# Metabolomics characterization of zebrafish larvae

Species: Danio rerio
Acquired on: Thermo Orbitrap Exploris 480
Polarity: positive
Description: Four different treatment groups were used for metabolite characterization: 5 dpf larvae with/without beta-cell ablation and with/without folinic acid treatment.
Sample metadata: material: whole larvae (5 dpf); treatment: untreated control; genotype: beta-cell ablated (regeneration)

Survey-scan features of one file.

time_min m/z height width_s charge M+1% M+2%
5.19 607.373 9.7e4 10 - - -
5.20 282.102 2.2e5 15 - - -
5.21 168.033 2.8e5 18 - - -
5.21 137.039 2.6e5 11 - - -
5.22 606.370 3.9e5 31 2 56 -
5.22 295.066 1.2e5 10 - - -
5.22 78.287 8.5e4 14 - - -
5.23 175.002 1.1e5 18 - - -
5.25 137.052 3.3e5 18 - - -
5.25 144.044 1.4e5 16 - - -
5.28 139.050 9.9e4 18 - - -
5.29 282.089 7.4e5 16 - - -
5.29 764.559 6.0e5 42 - - -
5.29 145.053 5.3e5 20 - - -
5.29 138.043 5.1e5 22 - - -
5.29 628.884 2.7e5 30 - - -
5.29 274.088 2.1e5 16 - - -
5.29 812.581 1.1e5 27 1 53 -
5.29 304.300 8.9e4 20 - - -
5.29 89.396 7.9e4 4 - - -
5.29 815.541 7.7e4 32 - - -
5.30 85.076 1.6e5 8 - - -
5.30 291.094 8.0e4 15 - - -
5.31 182.048 1.8e5 14 - - -
5.31 281.086 1.1e5 16 - - -
5.31 193.163 1.0e5 12 - - -
5.31 112.059 9.0e4 86 - - -
5.32 334.055 1.3e5 20 - - -
5.34 650.396 2.9e5 33 2 73 -
5.34 236.090 2.3e5 22 - - -
5.35 236.098 1.1e5 16 - - -
5.36 628.383 3.2e5 35 1 33 -
5.36 765.563 3.1e5 37 - - -
5.36 672.409 2.8e5 22 - - -
5.36 195.070 2.0e5 21 - - -
5.36 236.065 2.0e5 18 - - -
5.36 432.138 1.6e5 11 - - -
5.36 78.287 1.5e5 15 - - -
5.36 883.598 1.5e5 53 - - -
5.36 806.490 1.3e5 4 - - -
5.36 591.191 1.1e5 11 - - -
5.36 282.101 9.1e4 8 - - -
5.37 202.144 3.1e5 26 - - -
5.37 523.372 7.8e4 17 - - -
5.38 237.075 5.6e5 27 - - -
5.38 327.141 8.5e4 13 - - -
5.39 297.103 7.4e5 18 - - -
5.39 137.050 6.6e5 3 - - -
5.39 316.223 2.3e5 16 - - -
5.39 672.911 2.0e5 30 2 47 -
5.39 372.116 1.6e5 10 - - -
5.39 296.109 9.1e4 12 - - -
5.40 263.142 3.9e5 18 1 13 -
5.40 78.176 3.8e5 26 - - -
5.40 184.073 1.6e5 42 - - -
5.40 814.537 1.5e5 26 - - -
5.40 193.060 1.1e5 9 - - -
5.40 86.952 1.0e5 5 - - -
5.40 725.558 9.8e4 23 - - -
5.40 752.558 9.8e4 21 - - -
5.40 828.277 8.1e4 9 - - -
5.40 541.333 7.8e4 31 - - -
5.43 137.053 1.9e5 8 - - -
5.43 735.602 8.7e4 14 - - -
5.43 204.085 8.5e4 25 - - -
5.45 533.185 4.3e5 16 1 24 -
5.45 288.142 1.7e5 23 - - -
5.45 374.132 1.4e5 12 - - -
5.45 198.155 1.2e5 16 - - -
5.46 858.595 2.5e5 44 - - -
5.46 716.522 1.9e5 22 - - -
5.46 806.490 1.7e5 5 - - -
5.46 727.575 1.7e5 25 - - -
5.46 238.118 1.2e5 6 - - -
5.46 86.952 1.1e5 7 - - -
5.47 802.535 2.7e5 49 - - -
5.47 555.167 1.5e5 18 - - -
5.47 89.842 9.4e4 5 - - -
5.47 218.211 7.9e4 5 - - -
5.48 260.161 1.5e5 15 - - -
5.50 188.092 4.8e5 24 - - -
5.50 694.923 2.3e5 12 - - -
5.50 300.095 1.8e5 11 - - -
5.50 327.141 9.0e4 7 - - -
5.50 518.317 8.0e4 5 - - -
5.52 267.172 9.7e4 16 - - -
5.53 238.118 2.0e5 5 - - -
5.53 241.101 1.2e5 17 - - -
5.53 78.287 1.1e5 3 - - -
5.54 694.422 1.9e5 26 - - -
5.55 257.113 1.9e5 25 - - -
5.55 738.949 1.1e5 12 - - -
5.55 501.359 8.9e4 39 - - -
5.56 283.123 4.8e5 25 - - -
5.56 497.162 2.7e5 20 - - -
5.56 459.148 1.6e5 16 - - -
5.56 780.675 8.2e4 5 - - -
5.57 82.053 4.3e5 18 - - -
5.57 780.629 2.3e5 33 - - -
5.57 716.435 2.1e5 24 - - -
